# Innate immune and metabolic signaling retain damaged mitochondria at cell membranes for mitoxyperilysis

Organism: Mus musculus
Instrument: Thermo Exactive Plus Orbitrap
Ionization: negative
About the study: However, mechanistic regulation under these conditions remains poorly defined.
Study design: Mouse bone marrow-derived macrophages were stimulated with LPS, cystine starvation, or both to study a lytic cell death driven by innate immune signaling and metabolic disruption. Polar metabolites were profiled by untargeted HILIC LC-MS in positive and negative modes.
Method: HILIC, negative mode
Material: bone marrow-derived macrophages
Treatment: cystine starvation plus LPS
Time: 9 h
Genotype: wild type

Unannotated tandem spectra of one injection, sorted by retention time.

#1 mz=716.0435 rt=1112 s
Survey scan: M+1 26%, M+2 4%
59.0132;16.6
60.0165;2.0
141.0169;100.0
142.0202;27.6
223.0199;4.5
224.0233;2.4

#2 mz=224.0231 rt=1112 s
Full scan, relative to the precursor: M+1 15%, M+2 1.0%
59.0133;100.0
60.0166;49.1
141.0170;12.8
142.0203;24.6

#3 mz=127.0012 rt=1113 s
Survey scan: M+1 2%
59.0133;100.0

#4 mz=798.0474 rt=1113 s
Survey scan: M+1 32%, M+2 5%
59.0132;14.1
141.0170;100.0
142.0202;24.9
223.0199;7.7
224.0234;2.8

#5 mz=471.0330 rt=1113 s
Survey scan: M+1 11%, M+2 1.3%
59.0132;54.6
60.0166;5.5
61.0175;10.3
141.0170;100.0
142.0202;20.7
143.0210;39.9

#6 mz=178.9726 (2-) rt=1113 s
59.0132;18.7
69.0341;4.7
71.0134;16.8
73.0291;9.8
75.0084;2.2
78.9587;15.0
83.0135;4.8
85.0293;19.2
87.0085;100.0
89.0242;5.6
95.0138;2.3
96.9695;72.4
97.0294;8.3
99.0087;24.7
101.0243;12.7
113.0244;5.7
117.0193;22.5
125.0244;18.5
129.0194;2.9
141.0194;13.2
159.0299;7.4
161.0456;88.7
177.0405;4.4

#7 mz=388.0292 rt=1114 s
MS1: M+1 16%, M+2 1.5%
59.0133;81.1
60.0166;20.3
141.0170;100.0
142.0202;61.8

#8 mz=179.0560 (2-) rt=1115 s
59.0132;15.9
69.0341;4.5
71.0134;15.0
73.0291;8.4
78.9587;22.5
83.0136;5.3
85.0293;16.0
87.0085;90.9
89.0242;6.1
96.9695;100.0
97.0294;7.5
99.0087;19.9
101.0243;11.4
113.0244;5.3
117.0193;19.3
125.0244;17.7
129.0194;3.5
141.0193;11.0
159.0299;8.4
161.0456;77.1
177.0407;3.5
179.0561;97.4

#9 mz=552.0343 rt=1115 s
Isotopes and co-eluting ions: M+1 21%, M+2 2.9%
59.0132;27.9
60.0166;4.5
141.0170;100.0
142.0202;39.7

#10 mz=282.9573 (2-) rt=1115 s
59.0132;43.9
78.9587;100.0
118.9695;4.6
141.0170;3.6
151.0261;2.4
200.9545;76.5

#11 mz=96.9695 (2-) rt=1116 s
78.9587;100.0
96.9695;21.5

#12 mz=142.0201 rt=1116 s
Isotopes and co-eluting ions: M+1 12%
59.0133;100.0
60.0166;98.0

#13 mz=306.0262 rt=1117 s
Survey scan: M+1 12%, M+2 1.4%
59.0133;100.0
60.0166;32.8
141.0170;42.2
142.0202;38.0

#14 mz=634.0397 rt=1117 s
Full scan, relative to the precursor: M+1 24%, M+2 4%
59.0132;22.7
60.0166;2.8
141.0170;100.0
142.0202;31.9
223.0199;2.9

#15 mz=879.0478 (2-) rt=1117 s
141.0169;100.0
223.0199;11.8
305.0229;3.6
386.9426;3.6

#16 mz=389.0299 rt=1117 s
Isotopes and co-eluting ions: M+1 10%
59.0132;82.6
60.0166;8.5
61.0175;17.9
141.0170;100.0
142.0202;19.7
143.0211;55.6

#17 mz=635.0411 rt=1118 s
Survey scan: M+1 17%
59.0132;23.7
61.0175;2.6
141.0169;100.0
142.0202;17.7
143.0210;23.1
223.0199;3.4

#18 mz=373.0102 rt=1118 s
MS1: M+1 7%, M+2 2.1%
59.0133;59.1
127.0013;100.0
141.0170;72.4

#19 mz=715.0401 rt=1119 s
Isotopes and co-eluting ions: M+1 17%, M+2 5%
59.0132;14.6
141.0169;100.0
223.0199;6.0

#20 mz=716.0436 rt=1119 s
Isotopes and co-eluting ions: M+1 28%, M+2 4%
59.0132;16.6
60.0166;2.1
141.0169;100.0
142.0202;28.6
223.0199;5.1
224.0233;2.3

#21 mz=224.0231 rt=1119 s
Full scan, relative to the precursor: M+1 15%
59.0133;100.0
60.0166;48.0
141.0169;11.0
142.0203;23.7

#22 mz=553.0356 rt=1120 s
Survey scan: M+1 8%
59.0132;28.3
60.0166;2.5
61.0175;3.7
141.0169;100.0
142.0202;18.3
143.0210;30.2

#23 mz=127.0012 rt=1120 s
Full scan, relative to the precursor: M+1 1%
59.0132;100.0

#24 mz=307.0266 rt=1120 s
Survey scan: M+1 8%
59.0132;100.0
60.0166;10.8
61.0175;32.6
141.0169;39.9
142.0202;8.2
143.0210;33.9
225.0490;5.0

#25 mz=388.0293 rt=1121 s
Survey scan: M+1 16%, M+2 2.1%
59.0132;82.5
60.0166;19.2
141.0170;100.0
142.0202;63.6

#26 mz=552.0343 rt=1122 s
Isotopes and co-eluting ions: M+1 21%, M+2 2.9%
59.0132;26.9
60.0166;4.7
141.0170;100.0
142.0203;37.7

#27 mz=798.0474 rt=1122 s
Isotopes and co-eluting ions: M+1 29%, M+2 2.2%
59.0132;13.6
141.0170;100.0
142.0202;24.4
223.0200;7.0
224.0233;3.2

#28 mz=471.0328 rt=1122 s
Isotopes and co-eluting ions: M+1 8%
59.0133;54.2
60.0166;4.6
61.0175;9.3
141.0170;100.0
142.0202;20.5
143.0211;39.1
225.0490;2.3

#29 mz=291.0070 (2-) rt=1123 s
59.0132;100.0
127.0013;85.9
141.0170;41.8

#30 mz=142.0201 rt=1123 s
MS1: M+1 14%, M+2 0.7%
59.0133;100.0
60.0166;95.7
